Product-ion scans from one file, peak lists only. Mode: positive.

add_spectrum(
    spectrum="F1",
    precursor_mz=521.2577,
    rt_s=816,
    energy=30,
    mass_to_charge=np.array([60.0214, 97.9564, 113.1154, 114.0659, 276.0414, 276.2578, 281.1595, 283.9517, 381.3011, 395.1052, 418.6642, 439.9487, 521.2566]),
    I=np.array([1, 2, 1, 2, 2, 2, 2, 2, 1, 1, 2, 2, 100])
)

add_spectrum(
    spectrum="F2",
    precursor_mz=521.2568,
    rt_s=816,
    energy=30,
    mass_to_charge=np.array([55.0305, 88.0090, 114.8565, 118.0564, 136.0755, 160.2053, 178.2285, 212.1630, 307.8708, 433.6676, 448.8189, 521.2568]),
    I=np.array([2, 2, 2, 3, 4, 3, 5, 3, 3, 3, 3, 100])
)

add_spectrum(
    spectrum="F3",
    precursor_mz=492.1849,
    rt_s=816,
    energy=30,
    mass_to_charge=np.array([95.0010, 156.8252, 169.1704, 171.1993, 180.1025, 213.1227, 258.8314, 316.1179, 316.1522, 317.3117, 321.1473, 492.1848]),
    I=np.array([2, 2, 2, 2, 3, 3, 2, 7, 100, 2, 2, 15])
)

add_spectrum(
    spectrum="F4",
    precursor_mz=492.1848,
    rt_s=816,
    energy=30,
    mass_to_charge=np.array([100.1162, 120.0069, 158.8324, 166.8899, 167.9203, 175.1127, 196.9698, 226.9994, 243.0578, 260.3239, 270.7234, 316.1178, 316.1521, 383.3780, 389.0209, 403.9555, 465.8175, 492.1849]),
    I=np.array([4, 4, 4, 4, 4, 4, 4, 4, 4, 3, 4, 8, 100, 4, 4, 4, 4, 11])
)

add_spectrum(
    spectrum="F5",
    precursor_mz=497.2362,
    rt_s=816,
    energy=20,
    mass_to_charge=np.array([497.2361]),
    I=np.array([100])
)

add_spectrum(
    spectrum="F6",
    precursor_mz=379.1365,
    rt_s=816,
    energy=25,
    mass_to_charge=np.array([85.0279, 136.0476, 141.0177, 151.0749, 157.1007, 167.1064, 175.1114, 176.1146, 203.0684, 203.1055, 204.0644, 379.1364]),
    I=np.array([1, 1, 3, 1, 2, 1, 39, 3, 2, 3, 1, 100])
)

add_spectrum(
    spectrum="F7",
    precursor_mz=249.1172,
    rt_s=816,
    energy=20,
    mass_to_charge=np.array([89.0598, 161.0648, 179.0004, 183.0780, 193.1225, 196.0858, 205.0161, 205.0911, 208.0144, 227.1042, 231.1019, 231.1385, 233.0699, 249.1173]),
    I=np.array([1, 1, 1, 1, 2, 1, 3, 2, 1, 17, 2, 1, 1, 100])
)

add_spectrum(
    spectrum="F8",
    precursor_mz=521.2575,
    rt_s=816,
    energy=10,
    mass_to_charge=np.array([521.2570]),
    I=np.array([100])
)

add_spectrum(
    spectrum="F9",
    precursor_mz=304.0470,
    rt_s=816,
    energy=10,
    mass_to_charge=np.array([200.0244, 217.0514, 218.0350, 222.0802, 244.0143, 260.0570, 261.0413, 262.0252, 262.9984, 268.1552, 280.0361, 281.0088, 286.0369, 286.1655, 304.0470]),
    I=np.array([23, 4, 6, 1, 20, 63, 2, 14, 1, 1, 1, 4, 1, 1, 100])
)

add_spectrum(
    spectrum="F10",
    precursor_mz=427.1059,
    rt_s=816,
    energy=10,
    mass_to_charge=np.array([241.0163, 251.0907, 251.1267, 251.1635, 251.1857, 251.2010, 259.0267, 269.2117, 327.1445, 339.1264, 383.1154, 409.0932, 409.1495, 427.1055]),
    I=np.array([3, 1, 5, 1, 2, 1, 5, 2, 1, 3, 15, 2, 1, 100])
)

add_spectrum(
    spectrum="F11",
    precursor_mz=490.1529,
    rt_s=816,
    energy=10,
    mass_to_charge=np.array([133.0853, 154.0679, 155.0712, 178.2289, 312.2165, 313.2245, 314.1206, 330.2270, 362.1992, 380.1338, 381.1377, 459.2801, 473.2590, 490.1516]),
    I=np.array([5, 98, 4, 1, 19, 10, 37, 6, 28, 97, 11, 14, 26, 100])
)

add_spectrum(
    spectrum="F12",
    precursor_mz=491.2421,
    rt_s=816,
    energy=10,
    mass_to_charge=np.array([312.2166, 313.2240, 314.2286, 330.2272, 331.2300, 362.1993, 363.2026, 491.2425]),
    I=np.array([64, 38, 4, 21, 3, 100, 12, 93])
)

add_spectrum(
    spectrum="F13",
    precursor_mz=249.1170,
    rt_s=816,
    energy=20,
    mass_to_charge=np.array([132.0807, 205.0909, 227.1041, 249.1172]),
    I=np.array([1, 1, 7, 100])
)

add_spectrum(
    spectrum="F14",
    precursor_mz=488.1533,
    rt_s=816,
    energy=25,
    mass_to_charge=np.array([114.0660, 178.2276, 312.1208, 408.0997, 488.1533]),
    I=np.array([2, 2, 100, 2, 11])
)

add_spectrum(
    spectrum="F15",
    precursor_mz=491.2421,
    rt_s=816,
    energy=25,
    mass_to_charge=np.array([58.0647, 59.0725, 85.0280, 89.0590, 114.0656, 144.1015, 203.1148, 216.1227, 253.1430, 254.1488, 256.1540, 257.1608, 312.2166, 313.2244, 314.2303, 330.2270, 362.1992, 363.2026]),
    I=np.array([4, 6, 3, 1, 2, 8, 9, 12, 9, 2, 13, 2, 35, 100, 21, 5, 18, 3])
)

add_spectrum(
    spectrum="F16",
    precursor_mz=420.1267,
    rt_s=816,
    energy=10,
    mass_to_charge=np.array([71.0856, 85.1010, 127.1480, 149.0231, 205.0969, 206.1004, 209.1171, 227.1274, 385.1501, 420.1265]),
    I=np.array([3, 2, 1, 2, 1, 2, 1, 2, 1, 100])
)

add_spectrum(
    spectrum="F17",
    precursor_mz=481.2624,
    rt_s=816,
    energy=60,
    mass_to_charge=np.array([111.0417, 127.0364, 135.0439, 155.0676, 171.0625, 199.0939, 437.2362, 481.2619]),
    I=np.array([1, 1, 1, 1, 1, 1, 2, 100])
)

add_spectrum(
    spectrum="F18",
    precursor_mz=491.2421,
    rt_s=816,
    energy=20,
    mass_to_charge=np.array([59.0724, 114.0656, 133.0854, 144.1014, 203.1147, 216.1227, 253.1431, 256.1542, 312.2166, 313.2243, 314.2291, 330.2272, 362.1993, 363.2028, 491.2426]),
    I=np.array([1, 1, 1, 2, 2, 4, 4, 3, 51, 100, 15, 8, 34, 5, 1])
)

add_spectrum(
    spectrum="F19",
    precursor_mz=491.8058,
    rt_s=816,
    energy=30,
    mass_to_charge=np.array([72.0803, 86.0960, 87.0547, 89.0593, 133.0854, 175.1185, 185.1644, 186.1678, 200.1390, 213.1595, 228.1339, 256.1543, 312.2170, 313.2244, 314.2298, 316.1173, 327.2024, 486.3032]),
    I=np.array([73, 67, 12, 13, 11, 12, 100, 9, 22, 40, 22, 6, 10, 33, 8, 5, 26, 11])
)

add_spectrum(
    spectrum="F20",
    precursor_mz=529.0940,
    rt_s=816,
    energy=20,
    mass_to_charge=np.array([276.0415]),
    I=np.array([100])
)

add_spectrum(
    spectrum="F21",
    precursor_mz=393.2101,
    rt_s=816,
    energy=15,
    mass_to_charge=np.array([217.0847, 393.2100]),
    I=np.array([2, 100])
)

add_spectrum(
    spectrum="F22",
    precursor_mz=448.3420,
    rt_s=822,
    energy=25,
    mass_to_charge=np.array([209.0784, 217.9994, 262.9974, 272.1283, 273.0744, 273.1083, 273.1672, 281.0073, 405.0893, 423.0998, 448.3418]),
    I=np.array([1, 1, 1, 1, 1, 1, 7, 1, 2, 1, 100])
)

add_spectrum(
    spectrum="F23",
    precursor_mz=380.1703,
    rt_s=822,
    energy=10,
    mass_to_charge=np.array([130.0648, 168.1017, 169.0858, 169.1221, 175.1116, 176.1150, 195.0650, 203.1096, 297.9922, 316.0027, 317.0059, 334.0143, 339.0186, 339.0678, 340.0220, 345.1178, 357.0798, 380.1703]),
    I=np.array([1, 3, 1, 2, 2, 1, 1, 1, 3, 13, 2, 1, 15, 1, 3, 2, 1, 100])
)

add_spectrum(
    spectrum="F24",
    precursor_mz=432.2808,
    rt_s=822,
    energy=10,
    mass_to_charge=np.array([62.9279, 68.8790, 128.8717, 133.0861, 161.1048, 256.0983, 257.0797, 283.8647, 355.8232, 363.0817, 393.9250, 406.0101, 406.8245, 415.2540, 417.4605, 432.2850]),
    I=np.array([1, 2, 3, 3, 3, 18, 3, 3, 3, 3, 1, 3, 1, 100, 2, 52])
)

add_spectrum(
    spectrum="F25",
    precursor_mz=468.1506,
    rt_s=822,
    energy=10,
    mass_to_charge=np.array([77.0400, 81.0442, 88.8868, 114.8728, 158.1920, 168.0606, 181.1580, 199.0772, 203.0706, 218.9495, 280.1285, 292.1183, 364.3091, 364.8785, 379.1027, 425.1938, 468.1498]),
    I=np.array([4, 3, 4, 4, 3, 3, 4, 4, 29, 3, 4, 39, 4, 4, 47, 3, 100])
)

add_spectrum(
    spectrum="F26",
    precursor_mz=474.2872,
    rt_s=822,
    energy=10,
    mass_to_charge=np.array([89.0594, 103.0386, 133.0849, 147.0640, 177.1107, 191.0899, 221.1365, 235.1156, 279.1417, 323.1672, 383.2245, 411.2187, 429.2297, 474.2871]),
    I=np.array([1, 4, 3, 1, 2, 1, 1, 2, 1, 1, 1, 2, 33, 100])
)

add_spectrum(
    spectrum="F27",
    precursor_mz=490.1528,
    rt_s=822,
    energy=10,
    mass_to_charge=np.array([145.0475, 154.0665, 155.0700, 163.0582, 312.2165, 321.0804, 322.0857, 339.0919, 362.1987, 380.1333, 381.1379, 448.9728, 466.9821, 467.0830, 467.9862, 468.0770, 473.2586, 490.1501]),
    I=np.array([9, 100, 4, 7, 9, 23, 5, 7, 19, 37, 5, 5, 19, 5, 4, 5, 12, 53])
)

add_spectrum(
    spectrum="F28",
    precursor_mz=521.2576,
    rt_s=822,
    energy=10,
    mass_to_charge=np.array([69.8867, 117.0290, 131.8958, 137.8977, 151.9604, 178.2285, 189.1221, 196.8044, 243.0730, 345.2264, 421.9440, 465.9262, 521.2574]),
    I=np.array([2, 2, 2, 1, 1, 2, 1, 2, 1, 2, 2, 2, 100])
)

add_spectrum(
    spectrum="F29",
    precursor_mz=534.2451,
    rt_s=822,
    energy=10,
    mass_to_charge=np.array([60.8963, 94.9646, 106.8553, 117.9143, 130.8666, 242.8580, 258.1152, 302.0807, 345.1062, 361.1821, 473.0155, 534.2444]),
    I=np.array([1, 1, 2, 2, 2, 2, 2, 2, 2, 2, 2, 100])
)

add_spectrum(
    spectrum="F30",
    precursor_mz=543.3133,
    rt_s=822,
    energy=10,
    mass_to_charge=np.array([129.0368, 136.8726, 163.0727, 197.8915, 341.7810, 342.3609, 351.8003, 351.9789, 367.3595, 386.8859, 459.2791, 483.2812, 485.1215, 497.2269, 500.3066, 543.3124]),
    I=np.array([1, 1, 2, 1, 2, 1, 2, 2, 2, 2, 2, 2, 2, 10, 11, 100])
)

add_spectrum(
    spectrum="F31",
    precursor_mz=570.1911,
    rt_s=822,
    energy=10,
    mass_to_charge=np.array([123.9490, 125.0572, 130.8577, 139.9198, 178.2253, 191.8857, 202.9035, 269.3120, 306.1955, 339.9698, 376.1476, 570.1911]),
    I=np.array([3, 3, 2, 2, 5, 3, 3, 2, 3, 2, 3, 100])
)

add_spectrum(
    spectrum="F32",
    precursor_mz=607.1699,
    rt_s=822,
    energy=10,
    mass_to_charge=np.array([54.9485, 66.0571, 99.1249, 139.8759, 140.1782, 178.2274, 213.1230, 240.9388, 291.0247, 301.2475, 395.2664, 428.4323, 463.8151, 501.1399, 536.3162, 579.1727, 583.1832, 607.1696]),
    I=np.array([3, 3, 2, 3, 4, 5, 4, 2, 2, 3, 4, 3, 3, 3, 3, 8, 3, 100])
)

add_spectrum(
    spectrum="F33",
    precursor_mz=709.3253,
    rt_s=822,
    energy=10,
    mass_to_charge=np.array([58.9606, 59.0775, 109.1231, 128.0569, 176.7923, 203.8924, 230.8336, 251.9623, 252.1057, 280.2177, 322.9912, 357.7267, 378.1284, 438.4328, 473.2599, 591.9228, 624.3784, 625.3650]),
    I=np.array([2, 2, 2, 2, 2, 2, 2, 2, 2, 1, 2, 2, 1, 2, 100, 2, 2, 2])
)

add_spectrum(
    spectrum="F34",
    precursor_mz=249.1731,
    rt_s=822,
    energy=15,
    mass_to_charge=np.array([58.0653, 189.0916, 193.1230, 203.1071, 205.0164, 207.0131, 208.0144, 221.0294, 223.0283, 223.0451, 231.0136, 231.0634, 231.0773, 231.1022, 231.1385, 241.0388, 244.0139, 244.0579]),
    I=np.array([33, 25, 100, 31, 26, 37, 24, 26, 28, 99, 71, 42, 30, 67, 37, 28, 28, 20])
)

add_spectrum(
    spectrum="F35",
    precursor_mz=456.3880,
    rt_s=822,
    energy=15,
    mass_to_charge=np.array([68.0338, 140.9846, 195.0756, 246.1991, 262.1439, 266.0656, 278.3474, 280.0970, 280.1541, 281.0785, 281.1005, 344.3056, 353.1606, 356.0049, 381.1549, 385.1095, 410.0003, 440.6940]),
    I=np.array([7, 6, 8, 7, 17, 6, 7, 100, 43, 12, 14, 7, 23, 6, 35, 8, 6, 6])
)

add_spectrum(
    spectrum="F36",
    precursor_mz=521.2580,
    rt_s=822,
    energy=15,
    mass_to_charge=np.array([58.9784, 91.9603, 99.9937, 131.9809, 139.9748, 171.9835, 345.1357, 398.2616, 483.9794, 503.9496, 521.2574]),
    I=np.array([1, 2, 1, 2, 2, 1, 3, 2, 3, 3, 100])
)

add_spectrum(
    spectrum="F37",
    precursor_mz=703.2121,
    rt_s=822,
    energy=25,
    mass_to_charge=np.array([53.0715, 61.0380, 106.0192, 132.8951, 223.0129, 251.9739, 261.1169, 311.3266, 318.3478, 333.1829, 361.1376, 469.1738, 527.1800, 574.1553]),
    I=np.array([6, 3, 4, 3, 5, 6, 6, 5, 3, 5, 6, 9, 100, 6])
)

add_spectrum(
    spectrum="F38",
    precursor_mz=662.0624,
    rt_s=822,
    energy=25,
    mass_to_charge=np.array([121.0287, 177.0545, 178.2277, 218.0426, 314.0096, 346.9869, 364.9981, 381.2602, 435.3856, 439.7027, 448.9992, 450.4306, 453.0554, 467.0084, 485.0192, 511.9962, 542.0401, 635.0693]),
    I=np.array([2, 2, 3, 1, 1, 2, 3, 1, 1, 1, 3, 1, 1, 100, 25, 1, 2, 1])
)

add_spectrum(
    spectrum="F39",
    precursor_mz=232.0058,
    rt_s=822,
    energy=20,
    mass_to_charge=np.array([57.9613, 137.9642, 155.9748, 160.0687, 166.9794, 174.1282, 178.0536, 178.2257, 186.0916, 190.9791, 208.9554, 208.9900, 223.0054, 227.0004, 232.0055]),
    I=np.array([1, 2, 3, 1, 7, 12, 1, 4, 4, 3, 3, 100, 3, 8, 5])
)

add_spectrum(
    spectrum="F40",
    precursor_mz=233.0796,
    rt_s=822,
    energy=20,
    mass_to_charge=np.array([84.9599, 119.0019, 137.0125, 145.0176, 163.0281, 181.0389, 187.0283, 189.0438, 195.9097, 207.0544, 208.9899, 209.9938, 210.9694, 210.9904, 214.9186, 215.0894, 215.1071, 233.0818]),
    I=np.array([9, 19, 10, 23, 100, 11, 6, 59, 6, 67, 8, 30, 9, 49, 6, 14, 10, 38])
)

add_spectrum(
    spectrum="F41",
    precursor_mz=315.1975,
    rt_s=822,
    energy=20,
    mass_to_charge=np.array([147.0808, 187.1122, 190.0412, 213.0083, 223.9042, 227.0896, 227.1435, 232.9286, 233.8889, 250.9014, 251.8995, 268.9114, 269.1542, 269.1909, 269.9099, 297.1847, 309.9019, 315.1962]),
    I=np.array([5, 52, 3, 4, 4, 3, 4, 9, 10, 19, 32, 7, 4, 21, 14, 7, 5, 100])
)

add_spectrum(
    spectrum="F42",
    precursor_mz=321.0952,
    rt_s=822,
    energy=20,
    mass_to_charge=np.array([94.0816, 96.0968, 116.9767, 131.0704, 164.0708, 178.2262, 182.0814, 185.7862, 189.8846, 218.9763, 233.0700, 246.0502, 256.9101, 260.9993, 279.0091, 282.7663, 321.0951]),
    I=np.array([2, 2, 3, 2, 4, 11, 6, 3, 3, 18, 4, 8, 4, 19, 3, 4, 100])
)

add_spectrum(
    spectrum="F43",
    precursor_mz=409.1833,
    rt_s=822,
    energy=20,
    mass_to_charge=np.array([70.9322, 84.0812, 127.1233, 135.0800, 148.1954, 186.9914, 187.1076, 215.0368, 215.1391, 232.9276, 233.0771, 233.1160, 271.2030, 300.0676, 330.6734, 387.0416, 409.1827]),
    I=np.array([1, 1, 2, 1, 2, 3, 3, 2, 2, 3, 4, 4, 2, 2, 2, 3, 100])
)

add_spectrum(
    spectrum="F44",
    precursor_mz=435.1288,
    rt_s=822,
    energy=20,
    mass_to_charge=np.array([70.9165, 89.0597, 92.9801, 141.0177, 145.1223, 155.0702, 163.1327, 259.0594, 259.0962, 259.1442, 281.1144, 296.7006, 317.1965, 382.9152, 393.9537, 427.7775, 435.1269]),
    I=np.array([2, 2, 2, 3, 2, 3, 3, 11, 100, 5, 3, 2, 3, 2, 3, 2, 27])
)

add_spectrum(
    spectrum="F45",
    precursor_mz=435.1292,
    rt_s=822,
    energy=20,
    mass_to_charge=np.array([145.1226, 155.0704, 201.0682, 258.1660, 259.0582, 259.0966, 317.1963, 407.0129, 435.1286]),
    I=np.array([1, 1, 1, 1, 3, 100, 1, 1, 35])
)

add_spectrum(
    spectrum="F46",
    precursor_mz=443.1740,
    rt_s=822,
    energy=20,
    mass_to_charge=np.array([117.0849, 124.0226, 147.0438, 265.0566, 267.0873, 267.1213, 267.1563, 267.1729, 269.1896, 283.0609, 285.1006, 309.1845, 327.1107, 327.1948, 387.1347, 405.1473, 425.1031, 443.1729]),
    I=np.array([4, 3, 5, 3, 9, 19, 8, 3, 3, 5, 6, 3, 3, 4, 2, 3, 9, 100])
)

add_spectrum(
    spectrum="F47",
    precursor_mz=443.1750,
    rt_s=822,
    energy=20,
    mass_to_charge=np.array([58.9247, 79.9512, 224.0050, 266.1073, 267.0906, 267.1101, 267.1233, 267.1576, 283.0858, 285.1015, 287.2002, 301.0948, 309.9749, 327.1960, 383.0100, 389.4515, 403.9165, 443.1740]),
    I=np.array([3, 3, 3, 17, 5, 26, 4, 4, 4, 15, 3, 3, 3, 4, 4, 3, 3, 100])
)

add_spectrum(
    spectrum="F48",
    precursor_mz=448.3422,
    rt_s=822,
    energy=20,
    mass_to_charge=np.array([273.0738, 273.1096, 273.1670, 405.0906, 448.3419]),
    I=np.array([1, 1, 3, 1, 100])
)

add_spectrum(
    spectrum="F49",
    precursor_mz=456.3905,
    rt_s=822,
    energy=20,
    mass_to_charge=np.array([80.8956, 110.0712, 110.8637, 151.0754, 158.1322, 196.1954, 203.1074, 208.8721, 223.1122, 254.9815, 262.1443, 269.1612, 280.0970, 280.1543, 281.0818, 281.1008, 325.1516, 385.1084]),
    I=np.array([6, 21, 6, 8, 7, 6, 18, 6, 7, 6, 32, 29, 100, 31, 10, 17, 30, 14])
)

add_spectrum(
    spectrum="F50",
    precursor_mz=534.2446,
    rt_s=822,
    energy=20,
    mass_to_charge=np.array([76.8958, 96.1035, 156.0767, 161.1834, 172.1644, 178.2281, 203.8381, 229.9308, 242.0715, 245.8797, 261.1115, 329.7666, 358.1282, 382.9349, 390.4339, 439.3983, 473.1555, 534.2447]),
    I=np.array([3, 2, 4, 2, 3, 6, 2, 4, 3, 3, 3, 3, 7, 3, 3, 3, 3, 100])
)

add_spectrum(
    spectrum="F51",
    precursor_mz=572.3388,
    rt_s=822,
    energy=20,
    mass_to_charge=np.array([114.0663, 178.2278, 205.9887, 253.7593, 331.1698, 344.0037, 440.5145, 459.2819, 467.9652, 478.8903, 555.9252, 572.3397]),
    I=np.array([100, 5, 1, 2, 1, 1, 1, 2, 1, 1, 1, 1])
)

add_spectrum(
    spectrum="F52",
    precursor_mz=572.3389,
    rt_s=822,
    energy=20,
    mass_to_charge=np.array([65.0279, 109.0513, 110.0401, 114.0664, 220.9762, 283.1517, 289.7441, 321.2592, 401.6602, 458.4917, 475.5047, 492.0191]),
    I=np.array([3, 5, 3, 100, 4, 4, 4, 5, 5, 5, 5, 5])
)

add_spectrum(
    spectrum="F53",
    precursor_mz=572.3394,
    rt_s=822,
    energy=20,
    mass_to_charge=np.array([76.0030, 114.0665, 133.0861, 134.8728, 140.0342, 166.8883, 167.1819, 178.2289, 326.7687, 387.1226, 442.9933, 459.2812, 477.3105]),
    I=np.array([2, 100, 2, 2, 1, 2, 2, 5, 2, 2, 1, 2, 2])
)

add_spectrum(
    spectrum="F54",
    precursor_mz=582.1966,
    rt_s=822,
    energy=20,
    mass_to_charge=np.array([64.8906, 67.9215, 116.9413, 192.8251, 242.7536, 272.7654, 305.8199, 330.6643, 406.1644, 426.8264, 541.1545, 558.9583, 559.1658, 576.9210, 582.1965]),
    I=np.array([2, 2, 1, 2, 2, 2, 2, 1, 100, 2, 3, 2, 3, 2, 41])
)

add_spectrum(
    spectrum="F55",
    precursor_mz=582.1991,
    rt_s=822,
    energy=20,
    mass_to_charge=np.array([64.8822, 90.0802, 98.9214, 102.9537, 120.8704, 144.9215, 244.0338, 245.8181, 406.1647, 421.8103, 457.5480, 476.1924, 488.2136, 495.9745, 526.1611, 537.5948, 582.1975]),
    I=np.array([3, 3, 2, 1, 2, 2, 3, 1, 100, 2, 3, 3, 2, 2, 3, 2, 36])
)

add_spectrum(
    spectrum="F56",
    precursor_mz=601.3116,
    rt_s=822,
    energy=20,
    mass_to_charge=np.array([52.0074, 78.9257, 84.0808, 94.9547, 105.9486, 200.2379, 206.1802, 254.1191, 392.8759, 427.1200, 480.8329, 485.4146, 495.2188, 502.0236, 509.8802, 537.9147, 555.3055, 601.3113]),
    I=np.array([4, 3, 6, 4, 4, 4, 4, 3, 4, 3, 4, 5, 4, 4, 4, 4, 7, 100])
)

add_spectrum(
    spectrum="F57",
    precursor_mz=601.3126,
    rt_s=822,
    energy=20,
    mass_to_charge=np.array([79.0619, 84.0807, 88.8765, 135.0081, 177.9101, 178.2262, 200.1369, 293.1797, 309.6635, 346.8375, 351.2105, 418.3272, 423.3752, 430.4860, 465.0394, 555.3064, 595.0338, 601.3116]),
    I=np.array([5, 7, 3, 4, 3, 7, 5, 4, 5, 5, 3, 4, 4, 5, 4, 8, 4, 100])
)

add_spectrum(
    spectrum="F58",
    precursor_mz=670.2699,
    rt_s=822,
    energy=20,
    mass_to_charge=np.array([52.0581, 55.9904, 86.1149, 91.0459, 114.0663, 144.0178, 190.2027, 229.2398, 326.8260, 347.6724, 395.4101, 399.6610, 432.1336, 459.1698, 463.8995, 564.4566, 572.3645]),
    I=np.array([1, 1, 2, 1, 100, 2, 2, 1, 2, 2, 2, 2, 16, 3, 2, 2, 2])
)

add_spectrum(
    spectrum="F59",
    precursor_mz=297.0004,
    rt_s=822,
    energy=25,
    mass_to_charge=np.array([121.0288, 169.0177, 176.9867, 183.9890, 184.9840, 194.9970, 199.9836, 200.9677, 201.9993, 213.0076, 218.9778, 221.9851, 227.9782, 240.0453, 251.1798, 255.9735, 273.9841, 279.0558]),
    I=np.array([8, 14, 9, 46, 9, 70, 7, 22, 8, 80, 10, 7, 17, 15, 6, 100, 81, 10])
)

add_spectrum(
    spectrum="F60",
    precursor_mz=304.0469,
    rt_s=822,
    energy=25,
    mass_to_charge=np.array([137.0597, 141.9826, 157.9774, 161.9726, 171.9928, 175.9880, 182.1177, 190.0037, 198.0088, 200.0245, 217.0512, 218.0350, 226.0038, 244.0144, 260.0570, 262.0252, 281.0092, 304.0471]),
    I=np.array([8, 8, 11, 14, 9, 36, 12, 10, 9, 100, 9, 39, 15, 54, 43, 39, 8, 26])
)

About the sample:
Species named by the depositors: Homo sapiens
Project: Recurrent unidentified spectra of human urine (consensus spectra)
